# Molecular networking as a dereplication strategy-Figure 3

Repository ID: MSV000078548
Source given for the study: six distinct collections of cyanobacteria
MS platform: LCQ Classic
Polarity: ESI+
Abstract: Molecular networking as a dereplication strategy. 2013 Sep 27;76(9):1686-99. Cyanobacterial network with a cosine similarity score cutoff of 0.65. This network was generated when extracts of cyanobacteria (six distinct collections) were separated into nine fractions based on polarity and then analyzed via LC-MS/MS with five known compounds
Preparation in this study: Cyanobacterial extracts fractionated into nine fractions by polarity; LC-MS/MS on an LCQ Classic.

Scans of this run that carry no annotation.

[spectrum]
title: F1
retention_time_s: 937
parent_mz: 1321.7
# Mass,Relative intensity
454.8,42
473.7,57
633.9,28
654.7,28
655.4,60
675.0,26
745.9,53
765.8,47
777.8,45
835.8,39
857.9,167
866.1,93
867.7,21
877.9,263
878.8,26
958.1,64
958.7,33
965.9,163
977.7,178
978.4,37
989.9,347
990.9,36
998.2,43
1077.7,258
1078.7,135
1089.9,851
1091.0,118
1116.8,33
1169.8,55
1189.8,999
1191.0,295
1321.6,66

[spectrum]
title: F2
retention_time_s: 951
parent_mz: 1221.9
# Mass,Relative intensity
525.7,40
552.1,26
654.8,45
676.0,26
746.0,38
755.2,59
765.8,122
778.0,53
866.2,26
870.0,42
877.9,496
890.0,335
969.6,79
978.0,696
979.0,83
990.0,650
991.0,169
1089.9,999
1090.9,230
1107.9,32
1189.4,50
1222.0,215

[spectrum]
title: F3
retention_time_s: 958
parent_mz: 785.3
# Mass,Relative intensity
373.9,256
512.6,39
545.1,45
559.0,596
589.5,53
631.4,23
636.4,33
716.6,45
724.1,29
753.3,999

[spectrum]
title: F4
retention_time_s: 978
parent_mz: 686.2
# Mass,Relative intensity
442.8,15
472.9,28
555.1,49
573.1,474
574.2,96
601.2,40
602.4,13
686.2,999

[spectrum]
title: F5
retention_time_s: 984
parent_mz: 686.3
# Mass,Relative intensity
473.1,15
555.1,36
573.1,404
574.1,111
601.4,40
602.2,11
686.2,999

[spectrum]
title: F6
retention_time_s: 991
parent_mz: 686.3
# Mass,Relative intensity
473.1,20
555.2,41
556.1,17
573.2,527
574.2,106
601.2,50
602.1,18
686.2,999

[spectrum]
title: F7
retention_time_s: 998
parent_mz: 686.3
# Mass,Relative intensity
339.0,11
454.1,14
473.1,25
541.2,9
555.1,30
556.1,21
556.9,11
573.2,384
574.3,122
601.1,27
643.2,9
686.2,999

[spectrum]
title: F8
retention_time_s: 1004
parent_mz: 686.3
# Mass,Relative intensity
473.1,25
555.2,29
556.3,10
573.2,399
574.2,121
601.2,48
602.2,9
686.2,999

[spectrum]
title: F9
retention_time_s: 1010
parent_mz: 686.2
# Mass,Relative intensity
473.2,16
555.1,35
573.2,480
574.1,66
601.2,39
686.2,999

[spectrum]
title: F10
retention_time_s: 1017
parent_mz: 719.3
# Mass,Relative intensity
308.1,56
322.0,185
493.1,289
669.2,31
687.2,999
701.2,41

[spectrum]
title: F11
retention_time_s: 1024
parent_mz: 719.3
# Mass,Relative intensity
322.0,229
493.1,369
669.1,31
687.3,999
701.2,25

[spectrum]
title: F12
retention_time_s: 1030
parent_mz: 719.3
# Mass,Relative intensity
322.0,262
493.1,323
669.2,48
687.3,999

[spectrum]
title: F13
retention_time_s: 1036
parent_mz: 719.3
# Mass,Relative intensity
322.0,219
493.0,424
669.1,22
687.3,999

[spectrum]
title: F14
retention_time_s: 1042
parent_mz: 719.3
# Mass,Relative intensity
322.0,277
492.5,26
493.1,320
669.2,30
687.3,999

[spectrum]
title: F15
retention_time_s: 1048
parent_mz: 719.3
# Mass,Relative intensity
272.1,25
322.0,271
493.1,403
592.1,22
669.1,35
687.3,999

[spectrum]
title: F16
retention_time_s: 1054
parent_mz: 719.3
# Mass,Relative intensity
322.0,227
493.1,431
669.2,48
687.3,999

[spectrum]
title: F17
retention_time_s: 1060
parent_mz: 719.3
# Mass,Relative intensity
322.0,192
493.0,377
669.3,35
687.3,999

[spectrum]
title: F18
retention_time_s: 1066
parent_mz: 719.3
# Mass,Relative intensity
322.0,219
493.1,348
669.1,29
687.3,999

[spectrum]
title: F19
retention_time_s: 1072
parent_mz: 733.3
# Mass,Relative intensity
322.1,133
336.0,163
493.1,23
507.1,371
700.5,24
701.3,999
715.3,55

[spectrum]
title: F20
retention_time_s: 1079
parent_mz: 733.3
# Mass,Relative intensity
322.0,161
336.1,62
493.1,54
507.1,376
683.2,29
701.3,999
715.2,22

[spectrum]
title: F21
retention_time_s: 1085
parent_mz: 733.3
# Mass,Relative intensity
322.0,199
336.0,24
493.1,31
507.1,370
683.2,30
701.3,999

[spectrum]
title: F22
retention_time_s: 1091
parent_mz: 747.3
# Mass,Relative intensity
336.0,208
521.1,339
715.3,999

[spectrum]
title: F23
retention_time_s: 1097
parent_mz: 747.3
# Mass,Relative intensity
336.0,282
521.1,358
715.3,999

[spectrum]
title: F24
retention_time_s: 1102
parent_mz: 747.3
# Mass,Relative intensity
336.1,245
521.1,382
715.3,999

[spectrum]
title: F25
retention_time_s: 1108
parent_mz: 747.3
# Mass,Relative intensity
336.0,227
521.1,324
715.3,999

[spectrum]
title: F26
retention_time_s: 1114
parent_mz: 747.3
# Mass,Relative intensity
304.1,24
336.1,233
521.1,333
715.3,999

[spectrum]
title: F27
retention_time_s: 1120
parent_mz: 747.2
# Mass,Relative intensity
336.1,246
521.1,330
620.2,24
715.3,999

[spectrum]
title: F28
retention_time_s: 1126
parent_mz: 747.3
# Mass,Relative intensity
336.1,251
521.1,322
715.3,999

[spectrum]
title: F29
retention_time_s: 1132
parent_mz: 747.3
# Mass,Relative intensity
336.0,201
507.1,48
521.1,306
715.3,999

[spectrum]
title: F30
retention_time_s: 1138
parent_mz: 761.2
# Mass,Relative intensity
336.0,169
350.1,25
521.1,286
535.1,28
729.3,999

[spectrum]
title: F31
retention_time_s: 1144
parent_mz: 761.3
# Mass,Relative intensity
304.0,21
336.0,240
521.1,365
535.1,34
729.3,999

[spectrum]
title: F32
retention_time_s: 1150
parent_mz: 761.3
# Mass,Relative intensity
336.0,238
521.1,340
729.3,999

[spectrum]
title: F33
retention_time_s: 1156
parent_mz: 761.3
# Mass,Relative intensity
336.1,192
521.1,301
729.3,999

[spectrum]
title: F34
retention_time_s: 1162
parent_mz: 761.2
# Mass,Relative intensity
336.0,217
363.9,21
521.1,317
535.1,34
729.3,999

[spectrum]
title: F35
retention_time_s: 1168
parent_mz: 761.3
# Mass,Relative intensity
336.0,197
364.0,48
521.1,332
535.0,49
729.3,999

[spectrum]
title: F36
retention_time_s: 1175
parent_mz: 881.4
# Mass,Relative intensity
493.3,24
511.2,55
636.3,53
694.3,52
695.4,45
740.3,999
741.3,438
881.3,602

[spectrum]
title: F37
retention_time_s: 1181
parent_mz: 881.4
# Mass,Relative intensity
511.2,50
636.3,62
694.3,48
740.4,999
741.4,420
881.3,616

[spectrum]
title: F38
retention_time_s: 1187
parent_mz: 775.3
# Mass,Relative intensity
364.0,198
521.1,31
549.1,332
743.3,999

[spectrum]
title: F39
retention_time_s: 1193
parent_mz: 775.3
# Mass,Relative intensity
364.0,238
549.1,336
743.3,999

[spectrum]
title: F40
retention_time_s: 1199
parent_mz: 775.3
# Mass,Relative intensity
364.0,236
521.1,21
549.1,390
743.3,999
